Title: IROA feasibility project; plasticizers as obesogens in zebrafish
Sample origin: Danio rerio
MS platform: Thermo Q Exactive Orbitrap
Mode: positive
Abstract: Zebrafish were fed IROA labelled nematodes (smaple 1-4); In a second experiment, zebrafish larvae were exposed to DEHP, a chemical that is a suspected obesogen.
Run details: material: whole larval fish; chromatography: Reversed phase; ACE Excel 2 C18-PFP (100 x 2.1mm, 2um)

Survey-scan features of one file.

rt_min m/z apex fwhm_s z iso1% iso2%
10.03 252.156 1.2e5 1 - - -
10.03 209.115 7.6e4 4 - - -
10.04 230.175 2.1e5 2 1 14 -
10.04 212.164 1.2e5 2 - - -
10.05 187.133 6.5e4 2 - - -
10.05 265.082 5.5e4 4 - - -
10.05 90.507 5.1e4 1 - - -
10.06 191.104 1.9e5 12 - - -
10.06 162.076 1.9e5 2 - - -
10.06 89.507 1.5e5 3 - - -
10.06 155.107 1.5e5 4 1 11 -
10.06 90.507 5.9e4 2 - - -
10.07 223.169 1.5e5 3 1 14 -
10.07 216.195 9.9e4 2 1 15 -
10.07 83.517 7.1e4 4 - - -
10.07 353.222 6.8e4 2 1 25 -
10.08 263.162 1.3e5 3 1 18 -
10.08 238.178 7.4e4 2 - - -
10.08 158.190 4.8e4 3 - - -
10.09 237.109 1.1e5 2 - - -
10.09 82.019 4.3e4 5 - - -
10.09 102.007 9.9e4 4 - - -
10.10 307.091 7.5e4 2 1 14 -
10.10 89.507 1.8e5 2 - - -
10.10 90.521 6.5e4 3 - - -
10.10 369.189 4.6e4 9 1 26 -
10.10 94.521 4.1e4 51 - - -
10.11 385.183 5.5e4 3 1 21 -
10.11 73.532 6.6e4 4 - - -
10.12 377.185 1.7e5 3 1 25 -
10.12 102.006 9.1e4 8 - - -
10.12 102.060 9.5e4 9 - - -
10.12 96.526 4.3e4 50 - - -
10.13 184.123 4.3e4 34 - - -
10.13 228.195 5.7e4 2 - - -
10.13 250.177 5.5e4 2 - - -
10.14 295.152 7.3e4 2 1 25 -
10.14 225.112 6.6e4 2 1 20 -
10.14 90.507 6.2e4 1 - - -
10.14 82.022 2.0e5 9 - - -
10.14 83.517 7.3e4 3 - - -
10.15 162.076 1.4e5 2 - - -
10.15 102.007 1.1e5 7 - - -
10.16 156.042 1.4e5 51 - - -
10.17 323.145 1.4e5 3 1 16 -
10.17 339.120 4.1e4 2 - - -
10.17 279.204 6.5e4 2 - - -
10.17 257.221 4.6e4 2 - - -
10.17 353.156 4.3e4 3 - - -
10.17 90.506 6.3e4 1 - - -
10.17 318.190 4.5e4 3 - - -
10.18 311.146 2.0e5 3 1 14 -
10.19 191.164 2.6e5 2 1 11 -
10.19 213.146 3.1e5 3 1 11 -
10.20 82.022 2.0e5 2 - - -
10.20 83.517 8.3e4 4 - - -
10.20 381.187 5.9e4 4 1 18 -
10.20 353.193 4.4e4 3 - - -
10.21 123.040 4.5e4 83 - - -
10.22 88.023 1.6e5 2 - - -
10.23 102.061 1.1e5 17 - - -
10.23 90.548 8.1e4 9 - - -
10.23 90.506 6.4e4 10 - - -
10.24 171.138 5.4e4 3 - - -
10.25 369.189 7.6e4 4 1 24 -
10.25 349.257 4.8e4 2 1 20 -
10.25 89.507 1.8e5 2 - - -
10.26 82.019 4.7e4 3 - - -
10.26 73.532 6.5e4 5 - - -
10.26 313.162 5.1e4 7 - - -
10.27 88.023 2.0e5 7 - - -
10.27 337.161 6.2e4 2 1 16 -
10.27 216.195 4.1e4 3 - - -
10.28 82.022 1.9e5 3 - - -
10.28 102.063 6.7e4 2 - - -
10.28 152.947 5.6e4 51 - - -
10.28 94.546 9.7e4 203 - - -
10.28 99.014 5.7e4 11 - - -
10.28 97.534 4.1e4 35 - - -
10.29 90.549 7.6e4 5 - - -
10.29 397.183 5.1e4 5 - - -
10.29 186.019 6.9e4 51 - - -
10.29 193.974 5.7e4 50 - - -
10.30 114.017 4.4e4 83 - - -
10.30 221.092 6.0e4 2 - - -
10.30 109.042 5.9e4 84 - - -
10.30 295.152 5.8e4 3 1 22 -
10.31 83.517 6.9e4 4 - - -
10.31 102.532 2.1e5 198 - - -
10.32 90.549 7.6e4 9 - - -
10.32 82.022 2.1e5 6 - - -
10.32 165.091 5.1e4 6 - - -
10.32 104.532 4.8e4 82 - - -
10.32 130.509 4.2e4 34 - - -
10.32 119.086 8.5e4 6 1 7 -
10.34 90.507 6.5e4 6 - - -
10.35 237.147 4.2e4 4 - - -
10.35 83.517 7.6e4 2 - - -
10.35 130.522 5.2e4 85 - - -
10.36 500.379 9.6e4 5 1 29 -
10.36 227.128 5.7e4 3 - - -
10.36 211.133 4.6e4 6 - - -
10.36 353.155 4.2e4 3 1 24 -
10.39 73.532 7.5e4 8 - - -
10.39 90.550 5.7e4 1 - - -
10.39 381.188 8.7e4 6 1 25 -
10.39 103.037 6.9e4 84 - - -
10.39 387.274 7.8e4 2 1 23 -
10.39 427.264 6.5e4 2 1 28 -
10.39 277.129 6.0e4 2 - - -
10.39 99.014 5.7e4 15 - - -
10.39 317.150 5.5e4 2 - - -
10.41 313.199 1.2e5 4 1 18 -
10.41 308.243 8.0e4 4 1 16 -
10.41 397.183 4.5e4 4 - - -
10.42 89.507 1.8e5 5 - - -
10.42 311.146 1.6e5 6 1 15 -
10.42 291.217 1.4e5 4 - - -
10.42 90.506 5.2e4 1 - - -
10.42 82.022 1.8e5 4 - - -
10.43 83.517 8.3e4 16 - - -
10.43 258.169 4.6e4 4 - - -
10.43 95.044 1.2e5 167 - - -
10.43 90.503 7.3e4 5 - - -
10.43 189.090 5.4e4 2 - - -
10.43 161.096 4.7e4 2 - - -
10.43 263.126 4.2e4 4 - - -
10.43 157.122 4.1e4 6 - - -
10.44 417.334 4.3e4 2 - - -
10.45 217.144 1.8e5 2 1 12 -
10.45 199.133 1.2e5 2 1 12 -
10.45 311.182 4.4e4 3 - - -
10.46 369.189 1.4e5 3 1 20 -
10.46 169.075 9.1e4 2 - - -
10.46 90.548 7.9e4 9 - - -
10.47 123.080 2.0e5 4 - - -
10.47 237.109 7.1e4 3 - - -
10.47 181.122 8.7e4 3 1 14 -
10.47 90.507 5.9e4 6 - - -
10.48 242.632 7.1e4 2 2 25 -
10.49 427.264 2.9e5 3 1 25 5
10.49 405.285 1.7e5 2 1 27 -
10.49 102.008 1.0e5 3 - - -
10.49 387.274 9.6e4 5 1 26 -
10.49 222.119 6.5e4 2 2 20 -
10.49 295.152 5.0e4 3 - - -
10.49 109.022 9.7e4 68 - - -
10.49 229.143 5.1e4 3 - - -
10.50 102.061 1.0e5 6 - - -
10.50 155.106 2.5e5 3 1 10 -
10.50 82.022 1.9e5 8 - - -
10.50 89.507 1.8e5 2 - - -
10.50 173.117 5.5e4 3 - - -
10.51 147.062 6.2e4 3 - - -
10.51 103.031 1.3e5 85 - - -
10.54 311.146 1.2e5 3 1 14 -
10.55 102.061 9.8e4 9 - - -
10.55 131.533 6.9e4 2 - - -
10.55 90.507 5.7e4 2 - - -
10.55 171.006 4.1e4 52 - - -
10.55 369.189 1.1e5 5 1 19 -
10.56 89.507 1.5e5 1 - - -
10.56 98.984 1.1e5 142 - - -
10.56 102.006 1.1e5 2 - - -
10.56 90.503 7.4e4 2 - - -
10.57 119.086 7.5e4 5 - - -
10.57 89.507 1.6e5 8 - - -
10.57 73.532 8.0e4 16 - - -
10.58 90.507 5.8e4 1 - - -
10.58 121.065 4.8e4 17 - - -
10.58 182.599 9.8e4 2 - - -
10.58 162.086 5.9e4 2 - - -
10.58 183.101 5.7e4 8 - - -
10.58 289.247 4.9e4 2 - - -
10.60 90.550 5.4e4 3 - - -
10.60 222.119 6.2e4 2 2 30 -
10.60 422.311 6.0e4 2 1 21 -
10.61 387.274 1.6e5 2 1 26 -
10.61 405.286 1.2e5 2 1 21 -
10.61 242.632 5.5e4 2 2 42 -
10.61 323.145 2.3e5 4 1 21 -
10.61 235.130 1.2e5 3 - - -
10.61 230.174 8.3e4 3 1 15 -
10.61 195.137 6.9e4 4 1 15 -
10.61 301.163 5.1e4 5 - - -
10.61 339.120 4.8e4 3 - - -
10.62 213.148 9.1e4 4 1 14 -
10.62 139.111 6.4e4 7 - - -
10.62 318.189 7.8e4 4 - - -
10.63 83.037 4.9e4 40 - - -
10.64 209.154 1.0e5 3 1 17 -
10.64 153.091 5.6e4 6 - - -
10.64 249.145 4.2e4 3 - - -
10.64 82.022 1.8e5 4 - - -
10.64 203.127 4.1e4 2 - - -
10.65 83.517 7.3e4 2 - - -
10.67 102.006 1.0e5 9 - - -
10.67 155.143 5.4e4 10 - - -
10.67 601.186 5.6e4 2 1 35 -
10.67 385.183 5.5e4 5 - - -
10.68 82.022 1.8e5 2 - - -
10.68 90.503 7.0e4 5 - - -
10.69 237.086 9.1e4 2 - - -
10.69 215.127 5.4e4 4 - - -
10.70 149.059 1.2e5 2 1 10 -
10.70 102.061 9.5e4 5 - - -
10.70 90.549 6.9e4 8 - - -
10.71 109.022 8.5e4 53 - - -
10.72 214.180 4.5e4 13 - - -
10.72 199.180 1.1e5 3 1 16 -
10.73 327.141 7.6e4 3 1 20 -
10.73 381.188 4.9e4 4 1 27 -
10.73 83.517 7.4e4 5 - - -
10.74 99.014 5.5e4 8 - - -
10.74 245.165 4.3e4 3 1 27 -
10.74 236.161 5.0e4 12 - - -
10.74 558.418 8.6e4 6 1 35 -
10.76 82.022 1.7e5 2 - - -
10.76 89.507 1.5e5 5 - - -
10.76 83.517 7.7e4 8 - - -
10.76 201.148 5.6e4 2 - - -
10.76 321.167 4.1e4 7 - - -
10.77 90.507 6.5e4 6 - - -
10.78 227.164 6.1e4 3 - - -
10.78 90.505 6.7e4 14 - - -
10.78 82.022 1.7e5 2 - - -
10.79 311.146 1.1e5 2 1 15 -
10.79 151.112 5.8e4 5 - - -
10.79 109.065 4.1e4 4 - - -
10.81 327.141 2.2e5 3 1 15 -
10.82 102.063 6.9e4 2 - - -
10.82 90.506 5.6e4 5 - - -
10.82 339.140 1.2e5 9 1 15 -
10.83 243.158 4.9e4 6 - - -
10.83 365.192 4.2e4 7 1 23 -
10.83 82.022 1.8e5 4 - - -
10.83 99.014 5.5e4 37 - - -
10.85 102.061 9.9e4 17 - - -
10.85 90.549 6.5e4 12 - - -
10.86 73.532 5.8e4 3 - - -
10.86 111.522 7.1e4 85 - - -
10.86 90.507 7.0e4 5 - - -
10.87 89.507 1.5e5 4 - - -
10.87 427.264 4.3e4 2 - - -
10.88 178.112 6.3e4 52 - - -
10.88 82.022 1.6e5 3 - - -
10.88 223.169 4.1e4 17 - - -
10.88 148.549 2.6e5 3 - - -
10.88 317.149 2.5e5 2 1 25 7
10.88 136.062 2.3e5 3 - - -
10.88 88.023 2.0e5 65 - - -
10.88 106.041 1.6e5 3 - - -
10.88 255.065 1.6e5 2 1 11 -
10.88 261.087 1.4e5 2 1 14 -
10.88 157.555 1.3e5 2 - - -
10.88 352.154 1.1e5 3 1 19 -
10.88 171.589 8.6e4 2 - - -
10.88 529.248 8.0e4 2 1 30 -
10.88 296.091 7.9e4 2 - - -
10.88 133.099 5.9e4 2 - - -
10.88 124.554 4.7e4 2 - - -
10.88 84.045 4.2e4 85 - - -
10.89 507.266 3.2e5 1 1 25 -
10.89 276.118 2.4e5 2 1 14 -
10.89 199.108 2.3e5 2 1 10 -
10.89 215.578 2.2e5 2 2 20 -
10.89 127.056 2.0e5 3 - - -
10.89 147.570 1.6e5 2 - - -
10.89 193.584 1.0e5 2 - - -
10.89 127.571 9.9e4 2 - - -
10.89 334.186 9.1e4 3 1 20 -
10.89 134.540 8.6e4 2 - - -
10.89 131.084 8.3e4 2 - - -
10.89 501.245 7.8e4 2 1 22 -
10.89 83.517 6.8e4 2 - - -
10.89 277.211 6.6e4 2 - - -
10.89 329.137 5.6e4 3 - - -
10.89 198.074 5.2e4 2 - - -
10.89 118.566 4.2e4 3 - - -
10.89 169.063 3.3e5 2 2 14 -
10.89 115.047 2.8e5 2 - - -
10.89 89.507 1.5e5 3 - - -
10.89 311.127 1.9e5 3 1 15 -
10.90 88.076 2.0e5 363 - - -
10.90 362.217 4.1e4 3 - - -
10.90 467.093 5.3e4 2 1 37 -
10.91 369.189 1.1e5 4 - - -
10.92 171.138 4.8e4 4 - - -
10.93 239.127 5.0e4 4 - - -
10.93 90.507 5.8e4 4 - - -
10.93 227.128 4.6e4 4 - - -
10.94 261.109 1.6e5 3 1 18 -
10.94 163.075 6.0e4 3 - - -
10.94 102.006 9.3e4 3 - - -
10.95 82.022 1.6e5 2 - - -
10.96 83.517 6.9e4 10 - - -
10.96 268.225 2.4e5 3 1 17 -
10.96 205.614 3.3e5 2 2 25 -
10.96 226.127 1.8e5 2 2 27 -
10.96 163.111 7.3e4 3 - - -
10.96 293.135 4.9e4 3 - - -
10.97 353.228 2.8e5 2 1 21 -
10.97 313.236 2.8e5 2 1 20 -
10.97 348.275 5.7e4 2 1 18 -
10.97 207.136 5.5e4 3 - - -
10.97 185.153 6.8e4 3 1 14 -
10.97 143.106 5.0e4 7 - - -
10.98 82.022 1.5e5 5 - - -
10.98 90.506 5.7e4 10 - - -
10.99 371.239 6.5e4 5 - - -
10.99 102.007 9.3e4 5 - - -
11.00 202.216 3.4e5 2 1 12 -
11.00 366.283 1.1e5 4 - - -
11.00 385.183 1.0e5 6 1 21 -
11.00 349.257 5.3e4 5 1 24 -
11.00 213.148 8.9e4 2 1 15 -
11.00 176.083 5.4e4 2 - - -
11.01 231.158 1.4e5 2 1 16 -
11.01 253.104 8.8e4 3 1 13 -
11.01 90.550 4.9e4 3 - - -
11.01 387.274 6.1e4 5 - - -
11.02 327.141 2.4e5 3 1 17 -
11.02 166.112 5.5e4 5 - - -
11.02 309.167 4.9e4 7 - - -
11.02 343.114 4.2e4 3 - - -
11.04 369.189 5.9e4 3 1 18 -
11.04 73.532 6.6e4 13 - - -
11.05 200.073 4.1e4 3 - - -
11.05 239.127 1.2e5 3 1 14 -
11.06 261.109 3.3e5 3 1 18 -
11.06 341.157 6.3e4 3 1 22 -
11.06 163.075 6.1e4 3 - - -
11.07 90.507 5.7e4 6 - - -
11.08 163.038 8.3e4 3 - - -
11.08 102.008 6.5e4 1 - - -
11.08 226.127 1.6e5 2 2 27 -
11.08 343.114 4.9e4 3 - - -
11.08 353.228 3.4e5 2 1 18 -
11.08 313.236 3.2e5 2 1 21 -
11.08 322.186 7.2e4 3 - - -
11.08 348.274 6.6e4 2 1 22 -
11.08 284.961 4.5e4 2 - - -
11.09 205.614 3.3e5 2 2 24 -
11.09 295.227 2.6e5 2 1 20 -
11.09 350.216 4.4e4 2 - - -
11.09 385.182 1.6e5 3 1 22 -
11.09 222.119 7.5e4 4 - - -
11.10 405.284 1.9e5 4 1 26 -
11.10 387.274 6.6e4 4 - - -
11.10 243.158 4.1e4 2 - - -
11.11 192.138 1.4e5 2 1 14 -
11.11 195.174 2.8e5 2 1 15 -
11.11 235.166 2.1e5 2 1 15 -
11.11 177.164 1.6e5 2 1 14 -
11.11 73.532 5.4e4 3 - - -
11.11 213.185 4.5e4 2 - - -
11.12 199.169 9.1e4 3 1 16 -
11.13 616.460 7.4e4 5 1 39 -
11.13 89.507 1.4e5 4 - - -
11.13 293.171 9.2e4 5 1 20 -
11.13 151.148 8.7e4 2 1 12 -
11.13 215.163 6.6e4 3 1 17 -
11.13 237.145 5.4e4 4 - - -
11.13 197.153 5.3e4 3 - - -
11.13 271.190 4.2e4 6 - - -
11.13 169.159 7.4e4 3 - - -
11.13 181.086 6.5e4 4 - - -
11.14 82.022 1.6e5 8 - - -
11.15 253.081 8.6e4 2 - - -
11.15 73.532 6.0e4 4 - - -
11.16 209.092 4.6e4 2 - - -
11.16 311.146 1.3e5 2 - - -
11.16 83.517 6.2e4 7 - - -
11.17 181.041 2.2e5 3 2 21 -
11.17 160.527 7.6e4 3 2 22 -
11.17 102.007 9.4e4 3 - - -
11.17 89.507 1.4e5 4 - - -
11.17 169.533 7.5e4 3 2 23 -
11.17 224.063 6.4e4 3 - - -
11.18 171.138 8.2e4 5 1 18 -
11.18 157.122 5.7e4 8 - - -
11.18 90.506 5.6e4 5 - - -
11.19 312.142 8.7e4 2 1 18 -
11.19 149.521 5.2e4 2 - - -
11.19 90.502 5.2e4 8 - - -
11.19 179.070 5.1e4 2 - - -
11.19 136.075 4.2e4 3 - - -
11.19 172.169 3.1e5 3 1 11 -
11.19 318.130 2.5e5 2 1 17 -
11.19 178.035 1.1e5 2 - - -
11.20 82.022 1.4e5 2 - - -
11.20 293.171 1.2e5 3 1 17 -
11.20 90.977 6.9e4 40 - - -
11.20 341.157 6.6e4 4 1 18 -
11.20 271.190 5.0e4 3 - - -
11.20 160.034 4.2e4 2 - - -
11.20 73.532 5.9e4 2 - - -
11.21 369.189 9.8e4 3 1 17 -
11.22 301.200 5.2e4 3 - - -
11.23 82.022 1.5e5 7 - - -
